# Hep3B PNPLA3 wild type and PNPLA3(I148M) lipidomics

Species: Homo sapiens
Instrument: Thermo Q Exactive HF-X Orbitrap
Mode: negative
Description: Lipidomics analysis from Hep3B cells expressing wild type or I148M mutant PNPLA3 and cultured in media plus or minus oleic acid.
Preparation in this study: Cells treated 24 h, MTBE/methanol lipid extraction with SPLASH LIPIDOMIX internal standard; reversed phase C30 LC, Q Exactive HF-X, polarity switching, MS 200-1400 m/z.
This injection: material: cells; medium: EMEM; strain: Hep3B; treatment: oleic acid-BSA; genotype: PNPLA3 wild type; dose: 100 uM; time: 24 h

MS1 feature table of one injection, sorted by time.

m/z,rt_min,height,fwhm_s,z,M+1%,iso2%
522.9143,20.37,5.7e4,17,-,-,-
265.1475,20.37,4.8e4,12,-,-,-
240.9284,20.37,4.4e4,20,-,-,-
275.0766,20.37,3.8e4,23,-,-,-
621.6192,20.38,1.4e5,77,-,-,-
956.8652,20.38,9.9e4,5,1,62,-
1433.0291,20.38,9.7e4,12,1,46,-
468.8966,20.38,9.2e4,18,-,-,-
317.9512,20.38,7.7e4,24,-,-,-
227.0923,20.38,5.6e4,44,-,-,-
762.6024,20.38,4.9e4,22,-,-,-
532.9423,20.38,4.8e4,15,-,-,-
401.9254,20.38,4.5e4,17,-,-,-
1485.0592,20.38,4.5e4,9,-,-,-
1406.0085,20.38,4.2e4,13,-,-,-
610.5611,20.38,4.2e4,3,-,-,-
527.4668,20.40,3.3e5,21,1,40,-
555.4986,20.40,2.4e5,21,-,-,-
400.9092,20.40,1.5e5,19,-,-,-
538.9594,20.40,8.7e4,17,-,-,-
541.4829,20.40,8.2e4,21,-,-,-
442.8940,20.40,7.5e4,11,-,-,-
797.6030,20.40,6.5e4,16,-,-,-
386.9397,20.40,6.2e4,19,-,-,-
426.4034,20.40,6.1e4,21,-,-,-
640.5954,20.40,5.3e4,16,-,-,-
695.6546,20.40,4.8e4,20,-,-,-
582.8807,20.40,4.5e4,15,-,-,-
298.9573,20.40,4.4e4,20,-,-,-
668.6265,20.40,3.8e4,21,-,-,-
457.0777,20.40,3.8e4,4,-,-,-
378.9183,20.41,3.4e5,22,-,-,-
499.4354,20.41,2.2e5,22,1,38,-
204.9700,20.41,1.8e5,21,-,-,-
446.9057,20.41,1.7e5,20,-,-,-
536.8839,20.41,1.5e5,19,-,-,-
635.6349,20.41,1.1e5,83,-,-,-
374.9066,20.41,1.1e5,20,-,-,-
735.5816,20.41,8.9e4,19,1,53,46
436.9492,20.41,7.4e4,20,-,-,-
471.4039,20.41,6.1e4,21,-,-,-
396.9675,20.41,6.0e4,14,-,-,-
723.6856,20.41,5.5e4,5,-,-,-
430.9289,20.41,5.2e4,20,-,-,-
814.6010,20.41,4.9e4,8,-,-,-
473.2826,20.41,4.6e4,15,-,-,-
645.1505,20.41,4.5e4,14,-,-,-
383.3532,20.41,4.5e4,25,-,-,-
297.0589,20.41,4.5e4,22,-,-,-
464.9547,20.41,4.4e4,12,-,-,-
436.8769,20.41,4.1e4,6,-,-,-
1012.8746,20.41,4.0e4,8,-,-,-
285.0314,20.41,4.0e4,23,-,-,-
402.9847,20.43,1.5e5,20,-,-,-
332.9219,20.43,1.5e5,21,-,-,-
238.9315,20.43,1.4e5,21,-,-,-
1459.0432,20.43,7.8e4,14,1,69,-
308.9160,20.43,5.5e4,18,-,-,-
231.9852,20.43,5.0e4,20,-,-,-
265.9376,20.43,4.5e4,23,-,-,-
352.9881,20.43,4.4e4,16,-,-,-
250.1087,20.44,1.3e5,18,-,-,-
247.8196,20.44,1.3e5,18,-,-,-
915.7663,20.44,8.8e4,5,1,79,-
356.1440,20.44,3.9e4,24,-,-,-
979.7969,20.47,1.4e5,5,1,53,-
889.7507,20.47,8.8e4,4,-,-,-
359.0708,20.49,7.9e4,23,-,-,-
612.5637,20.49,7.6e4,20,-,-,-
210.9985,20.49,4.0e4,22,-,-,-
202.9284,20.50,2.0e5,22,-,-,-
334.9971,20.50,1.8e5,21,-,-,-
202.9391,20.50,5.7e4,21,-,-,-
367.9607,20.50,5.1e4,18,-,-,-
453.9259,20.50,3.9e4,22,-,-,-
504.9364,20.52,2.0e5,9,-,-,-
583.5304,20.52,2.0e5,21,1,44,-
521.9130,20.52,1.8e5,9,-,-,-
357.0112,20.52,6.0e4,23,-,-,-
273.9803,20.52,5.1e4,17,-,-,-
597.5460,20.52,4.5e4,20,-,-,-
369.9647,20.52,4.5e4,16,-,-,-
748.6193,20.52,4.2e4,20,-,-,-
248.9481,20.54,2.1e5,21,-,-,-
274.9765,20.54,1.3e5,18,-,-,-
514.8930,20.54,1.1e5,18,-,-,-
470.9721,20.54,9.0e4,17,-,-,-
513.4513,20.54,8.3e4,22,1,45,-
656.8852,20.54,8.2e4,19,-,-,-
581.5276,20.54,6.6e4,21,-,-,-
457.3884,20.54,5.0e4,22,-,-,-
727.6484,20.54,4.8e4,17,-,-,-
510.8808,20.54,4.7e4,7,-,-,-
300.9019,20.54,4.4e4,18,-,-,-
710.6498,20.55,6.7e4,22,-,-,-
636.6381,20.55,6.1e4,21,-,-,-
234.9293,20.55,5.9e4,21,-,-,-
691.6971,20.55,4.9e4,12,1,60,-
1005.8133,20.56,2.6e5,5,1,81,34
267.0099,20.56,1.6e5,23,-,-,-
701.5838,20.56,1.2e5,23,-,-,-
813.5977,20.56,9.7e4,20,-,-,-
609.5583,20.56,7.0e4,19,-,-,-
713.6202,20.56,5.7e4,22,1,67,-
371.0447,20.56,4.3e4,22,-,-,-
727.5995,20.56,3.8e4,22,-,-,-
248.9689,20.58,1.0e5,6,-,-,-
731.6230,20.58,9.2e4,22,-,-,-
956.8646,20.58,8.2e4,6,1,79,-
266.9323,20.58,5.6e4,23,-,-,-
979.7978,20.59,1.4e5,8,1,58,-
556.5013,20.59,1.1e5,21,-,-,-
588.8977,20.59,6.4e4,17,-,-,-
248.7128,20.59,4.3e4,5,-,-,-
291.0335,20.59,3.9e4,21,-,-,-
249.0293,20.61,1.8e5,5,-,-,-
435.8938,20.61,5.9e4,20,-,-,-
932.8631,20.61,5.8e4,3,-,-,-
667.6234,20.61,5.6e4,20,-,-,-
371.9009,20.61,5.2e4,22,-,-,-
265.9505,20.61,4.9e4,18,-,-,-
931.8520,20.61,4.6e4,6,-,-,-
715.6129,20.61,4.3e4,18,-,-,-
296.8926,20.61,4.0e4,18,-,-,-
232.9143,20.61,3.8e4,19,-,-,-
958.8803,20.63,1.6e5,5,1,79,-
498.1530,20.63,4.5e4,18,-,-,-
404.9290,20.65,1.1e5,13,-,-,-
919.7542,20.65,7.8e4,5,1,78,41
953.7816,20.67,3.0e5,5,1,69,-
336.9415,20.67,1.1e5,12,-,-,-
225.0073,20.67,1.0e5,11,-,-,-
268.9543,20.67,5.4e4,25,-,-,-
257.0517,20.67,4.6e4,10,-,-,-
217.0002,20.67,4.6e4,9,-,-,-
1814.5638,20.68,5.8e4,4,1,122,63
1789.5514,20.72,4.7e4,4,1,51,-
215.0045,20.73,7.9e4,11,-,-,-
242.1760,20.73,6.1e4,25,-,-,-
893.7376,20.75,4.8e4,5,1,87,51
299.0263,20.75,4.7e4,15,-,-,-
955.7972,20.76,3.4e5,5,1,61,23
851.7353,20.78,9.6e4,4,1,68,-
224.9988,20.78,3.8e4,36,-,-,-
303.9136,20.79,4.4e4,23,-,-,-
248.8862,20.81,1.9e5,10,-,-,-
356.1439,20.81,4.0e4,12,-,-,-
265.9377,20.81,3.7e4,4,-,-,-
371.9011,20.82,4.8e4,35,-,-,-
430.9285,20.84,5.6e4,19,-,-,-
368.8895,20.84,5.1e4,13,-,-,-
446.9057,20.85,2.1e5,17,-,-,-
267.0100,20.85,1.7e5,15,-,-,-
374.9067,20.85,1.4e5,17,-,-,-
556.5019,20.85,1.2e5,19,1,20,-
248.9694,20.85,1.0e5,23,-,-,-
348.9540,20.85,9.1e4,20,-,-,-
401.0827,20.85,4.0e4,24,-,-,-
248.9449,20.87,2.7e5,21,-,-,-
536.8839,20.87,1.7e5,16,-,-,-
248.9406,20.87,8.8e4,22,-,-,-
636.6386,20.87,6.0e4,23,-,-,-
650.6541,20.87,5.9e4,38,-,-,-
464.9548,20.87,4.8e4,16,-,-,-
273.9804,20.87,4.7e4,15,-,-,-
332.9220,20.88,1.6e5,16,-,-,-
333.9380,20.88,8.6e4,17,-,-,-
1007.8287,20.88,7.1e4,5,1,87,-
757.6471,20.88,4.4e4,21,-,-,-
334.9973,20.90,1.8e5,15,-,-,-
402.9846,20.90,1.6e5,19,-,-,-
248.9275,20.90,6.2e4,19,-,-,-
308.9161,20.90,5.6e4,17,-,-,-
981.8122,20.90,3.9e4,10,1,84,-
378.9184,20.91,3.1e5,16,-,-,-
300.9751,20.91,1.9e5,260,-,-,-
248.9843,20.91,8.2e4,12,-,-,-
248.9929,20.91,6.7e4,22,-,-,-
407.1688,20.91,6.3e4,20,-,-,-
943.7976,20.91,4.5e4,5,-,-,-
394.8918,20.91,4.2e4,17,-,-,-
371.0447,20.91,3.8e4,12,-,-,-
248.9751,20.93,1.9e5,14,-,-,-
238.9316,20.93,1.7e5,19,-,-,-
248.9317,20.93,7.9e4,15,-,-,-
917.7817,20.93,6.6e4,4,1,44,-
227.9815,20.93,6.4e4,20,-,-,-
396.9675,20.93,5.0e4,13,-,-,-
387.1023,20.93,4.3e4,16,-,-,-
206.9421,20.93,4.1e4,17,-,-,-
240.9285,20.93,3.9e4,18,-,-,-
328.9804,20.93,3.8e4,21,-,-,-
248.9797,20.94,1.1e5,12,-,-,-
357.0112,20.94,6.2e4,15,-,-,-
266.9324,20.94,5.8e4,15,-,-,-
439.8884,20.94,4.2e4,13,-,-,-
250.1087,20.96,1.2e5,13,-,-,-
247.8196,20.96,1.1e5,13,-,-,-
500.4387,20.96,9.6e4,21,-,-,-
435.8940,20.96,6.0e4,19,-,-,-
462.8800,20.96,4.2e4,13,-,-,-
295.9536,20.96,3.8e4,21,-,-,-
555.4987,20.97,2.7e5,19,-,-,-
286.0268,20.97,2.2e5,20,-,-,-
204.9700,20.97,2.1e5,14,-,-,-
583.5305,20.97,2.0e5,21,-,-,-
306.9190,20.97,1.9e5,17,-,-,-
274.9765,20.97,1.8e5,17,-,-,-
400.9092,20.97,1.7e5,18,-,-,-
649.6506,20.97,1.2e5,47,-,-,-
514.8931,20.97,1.0e5,16,-,-,-
667.6240,20.97,9.7e4,12,1,42,-
485.4199,20.97,9.4e4,20,-,-,-
430.0691,20.97,9.2e4,20,-,-,-
612.5641,20.97,7.7e4,19,-,-,-
296.8925,20.97,7.4e4,8,-,-,-
376.9037,20.97,6.2e4,14,-,-,-
410.9516,20.97,5.9e4,10,-,-,-
597.5461,20.97,4.2e4,20,-,-,-
280.8985,20.97,4.1e4,7,-,-,-
272.0194,20.97,4.1e4,23,-,-,-
457.3883,20.99,6.7e4,21,-,-,-
265.9507,20.99,5.6e4,14,-,-,-
367.9606,20.99,5.5e4,17,-,-,-
300.9020,20.99,4.5e4,13,-,-,-
640.9120,20.99,4.1e4,13,-,-,-
472.9168,20.99,4.1e4,15,-,-,-
469.9131,20.99,4.0e4,9,-,-,-
505.9396,20.99,3.8e4,15,-,-,-
468.8966,21.00,1.0e5,17,-,-,-
582.8804,21.00,7.2e4,14,-,-,-
470.9721,21.02,1.2e5,17,-,-,-
538.9596,21.02,1.0e5,17,-,-,-
572.9247,21.02,5.4e4,6,-,-,-
392.9562,21.02,5.3e4,14,-,-,-
529.4712,21.02,4.2e4,14,-,-,-
556.8807,21.02,3.7e4,14,-,-,-
504.9365,21.03,3.2e5,16,-,-,-
656.8852,21.03,1.9e5,9,-,-,-
735.5819,21.03,1.6e5,8,1,51,44
958.8811,21.03,1.2e5,5,1,64,-
510.8814,21.03,8.4e4,10,-,-,-
204.9400,21.03,8.4e4,20,-,-,-
859.5875,21.03,7.4e4,5,-,-,-
1011.8715,21.03,6.5e4,8,-,-,-
695.6553,21.03,5.9e4,12,-,-,-
578.8690,21.03,5.6e4,7,-,-,-
604.8718,21.03,4.9e4,13,-,-,-
724.8730,21.03,4.5e4,4,-,-,-
352.9880,21.03,4.2e4,15,-,-,-
813.5980,21.04,2.7e5,5,1,54,-
588.8978,21.04,1.6e5,11,-,-,-
797.6026,21.04,1.5e5,5,1,57,-
709.6460,21.04,1.4e5,19,1,51,-
639.5935,21.04,1.2e5,19,1,47,-
762.6015,21.04,9.4e4,9,1,50,-
436.9494,21.04,9.2e4,17,-,-,-
793.6296,21.04,8.8e4,7,1,50,-
541.4832,21.04,7.8e4,21,-,-,-
713.6205,21.04,7.7e4,17,-,-,-
581.5278,21.04,7.7e4,15,1,43,-
609.5588,21.04,7.5e4,19,1,48,-
606.9476,21.04,6.4e4,12,-,-,-
715.6134,21.04,6.1e4,15,1,41,-
727.5998,21.04,4.5e4,18,-,-,-
792.8592,21.04,4.5e4,5,-,-,-
442.8942,21.06,1.0e5,16,-,-,-
584.5333,21.06,8.8e4,19,-,-,-
473.2827,21.06,4.7e4,7,-,-,-
546.9268,21.06,4.3e4,8,-,-,-
285.0315,21.06,4.0e4,19,-,-,-
528.4699,21.07,1.4e5,20,-,-,-
250.1088,21.07,1.2e5,5,-,-,-
247.8196,21.07,1.1e5,5,-,-,-
248.9362,21.07,7.5e4,8,-,-,-
702.5873,21.07,6.7e4,21,-,-,-
569.5146,21.07,5.5e4,17,-,-,-
486.4228,21.07,4.2e4,16,-,-,-
248.8911,21.09,2.1e5,15,-,-,-
932.8641,21.10,6.8e4,5,1,87,-
947.7839,21.12,6.6e4,5,1,77,65
215.0046,21.14,7.9e4,9,-,-,-
225.0073,21.15,1.0e5,10,-,-,-
336.9417,21.15,7.7e4,14,-,-,-
960.8947,21.15,6.1e4,6,1,81,-
404.9290,21.16,9.2e4,14,-,-,-
217.0003,21.16,3.9e4,7,-,-,-
257.0518,21.16,3.9e4,8,-,-,-
983.8293,21.18,6.6e4,7,1,69,-
921.7687,21.18,5.0e4,5,1,76,-
299.0263,21.18,3.8e4,10,-,-,-
429.1506,21.23,6.5e4,14,-,-,-
310.9310,21.24,3.5e5,9,-,-,-
879.7667,21.24,8.3e4,3,1,57,-
214.4726,21.24,5.6e4,16,-,-,-
248.8873,21.26,1.9e5,16,-,-,-
359.0708,21.26,8.7e4,13,-,-,-
378.9184,21.27,2.5e5,10,1,8,-
514.8932,21.29,1.1e5,13,-,-,-
464.9547,21.29,4.8e4,7,-,-,-
488.8934,21.29,4.4e4,8,-,-,-
368.8896,21.29,4.3e4,7,-,-,-
588.8977,21.30,2.0e5,16,1,11,10
510.8815,21.30,9.4e4,16,-,-,-
606.9470,21.30,8.1e4,15,-,-,-
578.8692,21.30,7.5e4,14,-,-,-
715.6130,21.30,6.7e4,13,-,-,-
469.9131,21.30,6.4e4,25,-,-,-
308.9161,21.30,6.2e4,7,-,-,-
444.8912,21.30,4.5e4,9,-,-,-
436.8768,21.30,4.1e4,10,-,-,-
724.8727,21.32,5.6e4,13,-,-,-
376.9037,21.32,5.1e4,12,-,-,-
241.9961,21.32,4.6e4,9,-,-,-
442.8940,21.33,1.1e5,17,-,-,-
582.8805,21.33,7.7e4,12,-,-,-
674.9346,21.33,6.3e4,14,-,-,-
742.9225,21.33,4.4e4,12,-,-,-
566.9024,21.33,3.9e4,14,-,-,-
663.6663,21.35,8.7e4,61,-,-,-
297.0591,21.35,4.6e4,27,-,-,-
656.8851,21.36,2.0e5,13,1,14,-
672.8595,21.36,5.1e4,14,-,-,-
213.1128,21.36,3.8e4,18,-,-,-
736.5849,21.38,1.0e5,14,-,-,-
471.4041,21.38,4.8e4,23,-,-,-
364.8794,21.39,4.4e4,16,-,-,-
556.5018,21.41,1.1e5,30,-,-,-
204.9400,21.41,9.1e4,31,-,-,-
792.8602,21.41,4.7e4,13,-,-,-
646.8567,21.42,4.3e4,13,-,-,-
813.5980,21.44,3.4e5,11,1,49,16
735.5820,21.44,2.0e5,14,-,-,-
797.6027,21.44,1.8e5,11,1,51,18
572.9243,21.44,6.3e4,14,-,-,-
777.6339,21.44,5.5e4,9,-,-,-
664.6701,21.44,5.1e4,30,-,-,-
462.3225,21.44,4.3e4,13,-,-,-
762.6014,21.45,1.3e5,13,1,47,-
793.6293,21.45,1.1e5,11,1,50,-
737.5809,21.45,8.3e4,13,1,49,-
859.5878,21.45,8.2e4,9,1,62,22
719.5865,21.45,7.3e4,16,1,55,-
843.5928,21.45,3.9e4,6,1,76,-
202.9392,21.47,6.5e4,31,-,-,-
546.9266,21.47,4.3e4,13,-,-,-
504.9364,21.48,3.0e5,14,-,-,-
294.9502,21.48,2.3e5,27,1,12,-
604.8712,21.48,7.8e4,7,-,-,-
407.1687,21.48,6.2e4,30,-,-,-
410.9515,21.48,6.0e4,12,-,-,-
723.6862,21.48,4.8e4,24,-,-,-
206.9421,21.48,4.0e4,30,-,-,-
203.9285,21.48,4.0e4,14,-,-,-
249.0367,21.50,1.2e5,4,-,-,-
667.6250,21.50,7.4e4,14,-,-,-
248.8863,21.51,1.8e5,7,-,-,-
221.8785,21.51,6.9e4,11,-,-,-
229.9056,21.51,5.2e4,21,-,-,-
657.4744,21.51,4.0e4,24,-,-,-
362.9414,21.53,8.7e4,31,-,-,-
960.8949,21.53,6.3e4,5,-,-,-
248.9886,21.53,6.1e4,14,-,-,-
985.8445,21.54,1.8e5,5,1,67,23
250.1086,21.54,1.1e5,12,-,-,-
359.0709,21.54,8.8e4,10,-,-,-
248.9752,21.56,1.9e5,10,-,-,-
959.8288,21.56,1.2e5,5,1,61,-
247.8198,21.56,1.1e5,12,-,-,-
248.9798,21.56,9.0e4,33,-,-,-
348.9540,21.56,7.2e4,14,-,-,-
239.0923,21.56,7.1e4,109,-,-,-
295.2277,21.56,5.1e4,115,-,-,-
668.6273,21.56,4.4e4,28,-,-,-
248.9484,21.57,2.4e5,14,-,-,-
248.9360,21.57,8.8e4,6,-,-,-
214.4722,21.57,6.4e4,11,-,-,-
249.0326,21.59,2.1e5,13,-,-,-
204.9700,21.59,1.6e5,13,-,-,-
430.0690,21.59,9.2e4,15,-,-,-
248.9927,21.59,5.8e4,15,-,-,-
392.9563,21.59,4.6e4,11,-,-,-
239.1288,21.59,3.8e4,20,-,-,-
400.9092,21.60,1.7e5,16,-,-,-
248.9406,21.60,1.0e5,11,-,-,-
541.4837,21.60,7.6e4,10,1,45,-
248.9277,21.60,6.7e4,8,-,-,-
453.9262,21.60,5.9e4,30,-,-,-
265.9507,21.60,4.8e4,16,-,-,-
457.0780,21.60,4.5e4,8,-,-,-
597.5463,21.60,4.0e4,30,-,-,-
272.0193,21.60,3.8e4,17,-,-,-
527.4669,21.62,3.6e5,30,-,-,-
555.4989,21.62,2.6e5,30,-,-,-
499.4355,21.62,2.5e5,30,1,37,-
274.9766,21.62,2.1e5,10,-,-,-
248.8912,21.62,1.7e5,9,-,-,-
639.5933,21.62,1.3e5,7,1,60,-
248.9844,21.62,8.2e4,6,-,-,-
333.9379,21.62,8.0e4,15,-,-,-
